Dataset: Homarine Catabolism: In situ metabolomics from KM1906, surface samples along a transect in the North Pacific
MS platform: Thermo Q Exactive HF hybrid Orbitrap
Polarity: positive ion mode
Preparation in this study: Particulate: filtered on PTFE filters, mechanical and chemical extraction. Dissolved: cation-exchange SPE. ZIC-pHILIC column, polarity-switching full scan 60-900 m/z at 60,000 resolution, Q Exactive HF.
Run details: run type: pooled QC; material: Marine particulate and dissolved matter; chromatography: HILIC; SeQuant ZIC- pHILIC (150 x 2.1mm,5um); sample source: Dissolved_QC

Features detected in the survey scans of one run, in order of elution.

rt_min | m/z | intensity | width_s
3.58 | 124.112 | 2.3e4 | 105
3.58 | 289.249 | 2.3e4 | 135
3.58 | 113.046 | 2.1e4 | 17
3.58 | 136.112 | 1.8e4 | 27
3.58 | 278.212 | 1.7e4 | 60
3.58 | 105.070 | 1.6e4 | 8
3.58 | 172.133 | 1.6e4 | 5
3.58 | 240.919 | 1.6e4 | 27
3.58 | 318.301 | 1.6e4 | 36
3.58 | 211.200 | 1.6e4 | 12
3.59 | 369.135 | 5.2e4 | 33
3.59 | 438.380 | 2.2e4 | 50
3.59 | 136.062 | 1.8e4 | 5
3.59 | 709.516 | 1.7e4 | 16
3.59 | 133.064 | 1.6e4 | 9
3.59 | 153.077 | 1.6e4 | 17
3.61 | 212.074 | 6.3e4 | 29
3.61 | 86.097 | 5.1e4 | 40
3.61 | 107.061 | 4.0e4 | 26
3.61 | 97.051 | 2.7e4 | 6
3.61 | 158.097 | 1.9e4 | 40
3.61 | 179.064 | 1.9e4 | 54
3.61 | 139.076 | 1.7e4 | 8
3.63 | 126.066 | 2.2e4 | 110
3.63 | 415.212 | 1.5e4 | 13
3.64 | 130.006 | 3.1e4 | 19
3.64 | 125.082 | 2.8e4 | 27
3.64 | 120.081 | 2.3e4 | 18
3.64 | 145.097 | 2.2e4 | 67
3.64 | 156.991 | 2.0e4 | 36
3.64 | 258.280 | 1.9e4 | 29
3.64 | 86.085 | 1.8e4 | 14
3.64 | 143.107 | 1.7e4 | 49
3.64 | 168.123 | 1.6e4 | 7
3.64 | 104.108 | 1.5e4 | 20
3.66 | 99.068 | 3.9e4 | 25
3.66 | 382.130 | 2.1e4 | 35
3.66 | 273.254 | 1.7e4 | 16
3.66 | 148.035 | 1.6e4 | 9
3.67 | 366.052 | 3.8e4 | 22
3.67 | 411.109 | 2.3e4 | 22
3.67 | 227.551 | 2.1e4 | 32
3.67 | 437.346 | 1.8e4 | 7
3.67 | 117.067 | 1.5e4 | 22
3.69 | 127.050 | 5.0e4 | 26
3.69 | 162.066 | 2.5e4 | 26
3.69 | 246.134 | 2.2e4 | 27
3.69 | 315.002 | 2.1e4 | 15
3.69 | 72.045 | 1.5e4 | 29
3.70 | 175.050 | 3.9e4 | 60
3.70 | 183.169 | 2.5e4 | 93
3.70 | 82.066 | 2.3e4 | 74
3.70 | 158.081 | 1.8e4 | 48
3.72 | 188.966 | 3.9e4 | 18
3.72 | 157.097 | 3.0e4 | 38
3.72 | 324.217 | 2.8e4 | 180
3.72 | 152.034 | 2.3e4 | 30
3.72 | 273.976 | 2.1e4 | 10
3.72 | 425.267 | 1.9e4 | 34
3.72 | 165.139 | 1.8e4 | 57
3.72 | 146.060 | 1.5e4 | 13
3.72 | 139.112 | 1.5e4 | 9
3.72 | 263.042 | 1.5e4 | 58
3.73 | 173.071 | 7.8e4 | 30
3.73 | 316.189 | 2.3e4 | 52
3.73 | 388.212 | 2.1e4 | 73
3.73 | 316.285 | 1.9e4 | 40
3.73 | 173.129 | 1.8e4 | 43
3.73 | 302.306 | 1.8e4 | 29
3.73 | 217.159 | 1.8e4 | 15
3.73 | 261.144 | 1.7e4 | 7
3.75 | 249.185 | 1.6e4 | 14
3.77 | 214.050 | 2.6e4 | 13
3.77 | 193.095 | 2.3e4 | 97
3.77 | 127.076 | 1.6e4 | 28
3.77 | 65.027 | 1.6e4 | 8
3.77 | 196.097 | 1.5e4 | 13
3.78 | 493.328 | 2.4e4 | 87
3.78 | 217.061 | 2.3e4 | 52
3.78 | 180.066 | 1.5e4 | 34
3.80 | 150.055 | 7.4e4 | 61
3.80 | 136.040 | 4.0e4 | 19
3.80 | 117.042 | 2.7e4 | 12
3.80 | 233.186 | 2.5e4 | 73
3.80 | 84.045 | 1.9e4 | 34
3.80 | 371.327 | 1.7e4 | 22
3.80 | 234.134 | 1.7e4 | 52
3.81 | 141.114 | 8.5e4 | 7
3.81 | 340.268 | 6.8e4 | 271
3.81 | 159.999 | 6.3e4 | 21
3.81 | 190.964 | 3.1e4 | 23
3.81 | 202.032 | 2.8e4 | 20
3.81 | 178.123 | 2.4e4 | 138
3.81 | 126.055 | 1.8e4 | 6
3.81 | 381.385 | 1.7e4 | 9
3.83 | 191.045 | 1.7e4 | 21
3.83 | 202.217 | 1.5e4 | 20
3.84 | 396.917 | 3.8e4 | 81
3.86 | 195.088 | 3.3e4 | 150
3.86 | 264.160 | 1.6e4 | 29
3.89 | 318.028 | 3.9e4 | 28
3.89 | 160.133 | 2.0e4 | 11
3.89 | 145.986 | 1.9e4 | 5
3.89 | 240.233 | 1.9e4 | 23
3.89 | 158.097 | 1.6e4 | 14
3.89 | 168.066 | 1.5e4 | 21
3.90 | 208.170 | 2.1e4 | 92
3.90 | 126.055 | 1.9e4 | 6
3.90 | 113.060 | 1.5e4 | 34
3.92 | 162.055 | 4.8e4 | 31
3.92 | 130.053 | 2.1e4 | 28
3.92 | 211.200 | 1.6e4 | 38
3.92 | 201.026 | 1.5e4 | 8
3.92 | 167.082 | 1.5e4 | 19
3.92 | 168.123 | 1.5e4 | 10
3.94 | 126.046 | 4.8e4 | 34
3.94 | 216.095 | 3.0e4 | 20
3.94 | 230.065 | 2.0e4 | 13
3.94 | 278.212 | 1.7e4 | 11
3.94 | 143.082 | 1.6e4 | 18
3.94 | 123.041 | 1.5e4 | 7
3.95 | 160.097 | 2.6e4 | 89
3.95 | 322.911 | 2.3e4 | 57
3.95 | 207.090 | 2.1e4 | 36
3.95 | 112.113 | 1.5e4 | 20
3.97 | 75.094 | 2.6e4 | 158
3.97 | 117.103 | 2.2e4 | 109
3.97 | 497.970 | 1.7e4 | 6
3.98 | 166.050 | 5.3e4 | 46
3.98 | 395.920 | 1.7e4 | 11
4.00 | 140.046 | 3.1e4 | 22
4.00 | 126.055 | 3.0e4 | 6
4.00 | 401.888 | 2.3e4 | 167
4.01 | 165.066 | 4.9e4 | 35
4.01 | 533.281 | 1.9e4 | 6
4.01 | 383.114 | 1.7e4 | 21
4.01 | 288.254 | 1.7e4 | 9
4.03 | 338.057 | 3.2e4 | 14
4.03 | 240.066 | 1.7e4 | 10
4.03 | 133.076 | 1.6e4 | 18
4.04 | 89.080 | 7.5e4 | 13
4.04 | 146.081 | 4.3e4 | 40
4.04 | 119.061 | 2.5e4 | 38
4.04 | 171.102 | 1.5e4 | 10
4.04 | 268.155 | 1.4e4 | 9
4.06 | 141.984 | 1.6e4 | 50
4.08 | 425.267 | 1.8e4 | 27
4.08 | 460.270 | 1.8e4 | 33
4.08 | 264.160 | 1.5e4 | 5
4.09 | 297.041 | 1.8e4 | 17
4.11 | 133.064 | 1.5e4 | 21
4.12 | 84.058 | 3.2e4 | 49
4.12 | 91.051 | 2.6e4 | 115
4.12 | 209.102 | 2.4e4 | 18
4.12 | 227.549 | 2.1e4 | 26
4.12 | 131.163 | 2.0e4 | 89
4.12 | 105.034 | 1.8e4 | 50
4.12 | 128.144 | 1.6e4 | 27
4.14 | 680.481 | 2.7e4 | 132
4.14 | 366.373 | 1.8e4 | 63
4.15 | 126.055 | 2.8e4 | 5
4.15 | 141.066 | 2.3e4 | 60
4.15 | 186.149 | 2.1e4 | 151
4.15 | 166.144 | 1.6e4 | 8
4.15 | 234.134 | 1.5e4 | 20
4.17 | 358.202 | 5.8e4 | 103
4.17 | 148.040 | 2.1e4 | 44
4.18 | 113.035 | 2.0e4 | 34
4.18 | 428.276 | 1.8e4 | 96
4.18 | 148.035 | 1.5e4 | 7
4.20 | 115.087 | 2.6e4 | 45
4.20 | 239.081 | 1.9e4 | 22
4.20 | 183.102 | 1.8e4 | 25
4.20 | 80.949 | 1.7e4 | 19
4.22 | 125.037 | 4.4e4 | 30
4.22 | 183.161 | 2.4e4 | 66
4.22 | 222.113 | 1.9e4 | 67
4.22 | 67.030 | 1.6e4 | 12
4.23 | 96.056 | 4.5e4 | 18
4.23 | 120.056 | 4.0e4 | 12
4.23 | 382.131 | 2.3e4 | 74
4.23 | 213.160 | 2.1e4 | 18
4.23 | 227.551 | 2.0e4 | 25
4.23 | 117.139 | 1.9e4 | 91
4.23 | 187.051 | 1.8e4 | 9
4.23 | 302.306 | 1.5e4 | 40
4.23 | 437.347 | 1.5e4 | 17
4.23 | 120.081 | 1.5e4 | 13
4.23 | 230.065 | 1.5e4 | 7
4.25 | 112.051 | 4.0e4 | 33
4.25 | 137.057 | 2.7e4 | 13
4.25 | 141.091 | 2.2e4 | 23
4.25 | 126.055 | 2.1e4 | 12
4.25 | 160.133 | 1.9e4 | 77
4.25 | 318.301 | 1.9e4 | 21
4.25 | 150.128 | 1.6e4 | 13
4.25 | 228.123 | 1.6e4 | 21
4.26 | 339.088 | 2.4e4 | 30
4.26 | 140.959 | 1.6e4 | 10
4.26 | 278.212 | 1.6e4 | 55
4.26 | 208.935 | 1.5e4 | 15
4.26 | 394.353 | 1.5e4 | 9
4.28 | 354.099 | 2.9e4 | 98
4.28 | 136.051 | 2.8e4 | 20
4.28 | 153.077 | 1.9e4 | 78
4.28 | 240.919 | 1.7e4 | 27
4.29 | 143.054 | 7.6e4 | 21
4.29 | 78.956 | 1.5e4 | 18
4.31 | 335.979 | 4.7e4 | 112
4.31 | 105.045 | 4.0e4 | 178
4.31 | 88.096 | 2.4e4 | 25
4.31 | 114.067 | 1.7e4 | 14
4.31 | 166.975 | 1.6e4 | 17
4.31 | 108.045 | 1.5e4 | 18
4.32 | 84.081 | 2.6e4 | 35
4.32 | 126.066 | 1.5e4 | 14
4.34 | 350.327 | 1.6e4 | 22
4.36 | 99.056 | 8.2e4 | 36
4.36 | 120.102 | 3.9e4 | 11
4.36 | 102.067 | 1.7e4 | 29
4.36 | 159.031 | 1.6e4 | 6
4.36 | 275.176 | 1.6e4 | 13
4.36 | 112.112 | 1.6e4 | 17
4.37 | 148.035 | 1.9e4 | 6
4.39 | 84.058 | 3.3e4 | 26
4.39 | 213.160 | 1.8e4 | 15
4.39 | 144.081 | 1.8e4 | 25
4.39 | 139.076 | 1.7e4 | 26
4.40 | 135.056 | 2.4e4 | 21
4.40 | 371.327 | 1.8e4 | 21
4.40 | 152.128 | 1.8e4 | 54
4.40 | 133.064 | 1.7e4 | 16
4.42 | 316.285 | 1.8e4 | 43
4.43 | 405.135 | 4.7e4 | 36
4.43 | 134.118 | 2.5e4 | 40
4.43 | 202.144 | 1.5e4 | 12
4.45 | 165.139 | 1.9e4 | 58
4.45 | 115.076 | 1.7e4 | 67
4.47 | 200.071 | 7.0e4 | 38
4.47 | 170.045 | 3.4e4 | 20
4.47 | 186.066 | 2.5e4 | 35
4.47 | 339.088 | 2.4e4 | 45
4.48 | 218.937 | 2.5e4 | 66
4.48 | 170.154 | 1.7e4 | 10
4.48 | 140.959 | 1.6e4 | 7
4.48 | 300.885 | 1.6e4 | 16
4.48 | 65.027 | 1.5e4 | 7
4.50 | 112.040 | 3.0e4 | 40
4.50 | 71.069 | 2.6e4 | 120
4.50 | 117.066 | 1.9e4 | 25
4.50 | 111.081 | 1.6e4 | 21
4.51 | 314.148 | 2.4e4 | 75
4.51 | 521.359 | 1.7e4 | 47
4.51 | 280.164 | 1.5e4 | 6
4.56 | 219.079 | 1.7e4 | 12
4.57 | 172.039 | 6.4e4 | 43
4.57 | 275.278 | 2.1e4 | 16
4.57 | 432.239 | 1.6e4 | 12
4.59 | 196.091 | 3.6e4 | 31
4.59 | 154.050 | 2.9e4 | 49
4.59 | 334.311 | 2.1e4 | 54
4.59 | 121.040 | 1.7e4 | 8
4.59 | 337.330 | 1.6e4 | 8
4.59 | 330.264 | 1.5e4 | 20
4.60 | 140.071 | 4.4e4 | 22
4.60 | 343.154 | 2.8e4 | 20
4.60 | 126.066 | 1.9e4 | 44
4.60 | 126.092 | 1.5e4 | 34
4.62 | 117.111 | 2.8e4 | 26
4.62 | 246.134 | 2.4e4 | 36
4.62 | 356.881 | 1.7e4 | 27
4.62 | 202.144 | 1.7e4 | 17
4.62 | 120.081 | 1.6e4 | 17
4.62 | 148.040 | 1.5e4 | 10
4.64 | 278.903 | 3.5e4 | 57
4.64 | 187.999 | 2.5e4 | 22
4.64 | 155.107 | 2.4e4 | 82
4.64 | 234.134 | 2.0e4 | 12
4.64 | 251.223 | 1.9e4 | 66
4.64 | 125.096 | 1.7e4 | 29
4.64 | 396.395 | 1.5e4 | 7
4.64 | 334.945 | 1.5e4 | 6
4.65 | 234.918 | 2.5e4 | 63
4.65 | 259.169 | 1.7e4 | 11
4.65 | 130.109 | 1.6e4 | 8
4.65 | 169.086 | 1.5e4 | 7
4.67 | 243.207 | 2.6e4 | 113
4.67 | 268.104 | 2.3e4 | 39
4.67 | 219.048 | 1.8e4 | 27
4.67 | 154.086 | 1.7e4 | 58
4.67 | 142.004 | 1.5e4 | 6
4.68 | 273.089 | 8.6e4 | 31
4.68 | 84.057 | 2.3e4 | 31
4.68 | 235.108 | 2.0e4 | 21
4.68 | 356.280 | 1.9e4 | 99
4.68 | 227.548 | 1.8e4 | 28
4.68 | 240.055 | 1.6e4 | 20
4.68 | 139.058 | 1.5e4 | 9
4.70 | 425.267 | 2.2e4 | 17
4.70 | 219.079 | 2.1e4 | 10
4.70 | 160.097 | 2.0e4 | 52
4.70 | 225.123 | 1.8e4 | 8
4.70 | 95.019 | 1.7e4 | 15
4.70 | 318.300 | 1.6e4 | 38
4.70 | 284.295 | 1.5e4 | 11
4.71 | 304.248 | 3.0e4 | 27
4.71 | 89.060 | 2.1e4 | 87
4.71 | 112.112 | 1.7e4 | 13
4.71 | 81.071 | 1.6e4 | 7
4.73 | 206.140 | 3.4e4 | 115
4.73 | 151.092 | 2.0e4 | 30
4.73 | 182.118 | 1.7e4 | 18
4.73 | 137.071 | 1.6e4 | 8
4.74 | 218.073 | 4.8e4 | 34
4.74 | 150.085 | 4.4e4 | 25
4.74 | 391.961 | 2.8e4 | 30
4.74 | 139.076 | 2.1e4 | 29
4.74 | 147.055 | 1.9e4 | 37
4.74 | 78.956 | 1.8e4 | 22
4.76 | 186.009 | 1.9e4 | 30
4.76 | 394.353 | 1.6e4 | 52
4.79 | 432.238 | 1.8e4 | 26
4.79 | 246.243 | 1.8e4 | 62
4.79 | 381.384 | 1.7e4 | 23
4.81 | 273.254 | 2.2e4 | 80
4.81 | 258.170 | 2.2e4 | 27
4.81 | 256.059 | 2.1e4 | 62
4.81 | 208.935 | 1.7e4 | 52
4.81 | 82.066 | 1.5e4 | 12
4.82 | 392.288 | 3.4e4 | 77
4.82 | 139.112 | 1.9e4 | 45
4.82 | 188.128 | 1.8e4 | 6
4.82 | 170.118 | 1.6e4 | 11
4.82 | 288.253 | 1.5e4 | 9
4.84 | 111.067 | 3.2e4 | 14
4.84 | 102.059 | 3.0e4 | 12
4.84 | 123.056 | 2.3e4 | 25
4.84 | 438.380 | 2.2e4 | 103
4.84 | 184.038 | 1.8e4 | 26
4.84 | 264.160 | 1.7e4 | 27
4.84 | 203.045 | 1.7e4 | 33
4.84 | 120.081 | 1.5e4 | 23
4.85 | 126.128 | 1.8e4 | 139
4.85 | 158.097 | 1.5e4 | 27
4.85 | 211.200 | 1.5e4 | 22
4.87 | 97.042 | 6.3e4 | 25
4.87 | 199.054 | 1.9e4 | 88
4.87 | 208.191 | 1.7e4 | 4
4.87 | 297.041 | 1.6e4 | 5
4.87 | 300.885 | 1.5e4 | 11
4.88 | 98.049 | 2.3e4 | 29
4.88 | 262.238 | 2.0e4 | 14
4.88 | 179.064 | 1.9e4 | 48
4.88 | 104.108 | 1.9e4 | 58
4.88 | 469.939 | 1.7e4 | 18
4.88 | 209.154 | 1.6e4 | 17
4.88 | 109.065 | 1.5e4 | 6
4.90 | 186.186 | 2.2e4 | 121
4.90 | 350.327 | 1.6e4 | 7
4.90 | 359.205 | 1.5e4 | 10
4.90 | 182.081 | 1.5e4 | 20
4.91 | 180.102 | 1.7e4 | 74
4.93 | 213.160 | 2.0e4 | 34
4.93 | 84.081 | 1.9e4 | 35
4.93 | 338.057 | 1.7e4 | 16
4.95 | 130.065 | 1.5e4 | 16
4.96 | 709.516 | 2.1e4 | 81
4.96 | 302.306 | 1.8e4 | 5
4.96 | 88.096 | 1.7e4 | 28
4.96 | 134.097 | 1.5e4 | 7
4.98 | 112.113 | 1.5e4 | 10
4.99 | 152.071 | 1.5e4 | 7
5.02 | 194.959 | 2.1e4 | 21
5.02 | 152.128 | 1.6e4 | 27
5.02 | 182.118 | 1.6e4 | 20
5.07 | 100.040 | 2.9e4 | 33
5.07 | 208.181 | 1.9e4 | 21
5.07 | 222.113 | 1.7e4 | 11
5.07 | 82.066 | 1.6e4 | 18
5.07 | 408.368 | 1.6e4 | 6
5.09 | 93.041 | 5.3e4 | 410
5.09 | 187.127 | 2.6e4 | 83
5.09 | 293.896 | 1.6e4 | 9
5.09 | 128.144 | 1.6e4 | 19
5.09 | 141.091 | 1.5e4 | 8
5.10 | 242.223 | 1.7e4 | 20
5.10 | 415.212 | 1.5e4 | 15
5.10 | 162.985 | 1.4e4 | 10
5.12 | 196.957 | 2.3e4 | 28
5.12 | 148.039 | 1.8e4 | 25
5.13 | 234.134 | 2.2e4 | 12
5.13 | 157.170 | 1.8e4 | 54
5.13 | 280.165 | 1.6e4 | 15
5.16 | 273.976 | 2.3e4 | 42
5.16 | 284.295 | 2.1e4 | 8
5.16 | 127.112 | 1.6e4 | 14
5.18 | 153.128 | 1.6e4 | 7
5.19 | 140.011 | 2.5e4 | 21
5.19 | 126.075 | 1.9e4 | 26
5.19 | 129.066 | 1.6e4 | 14
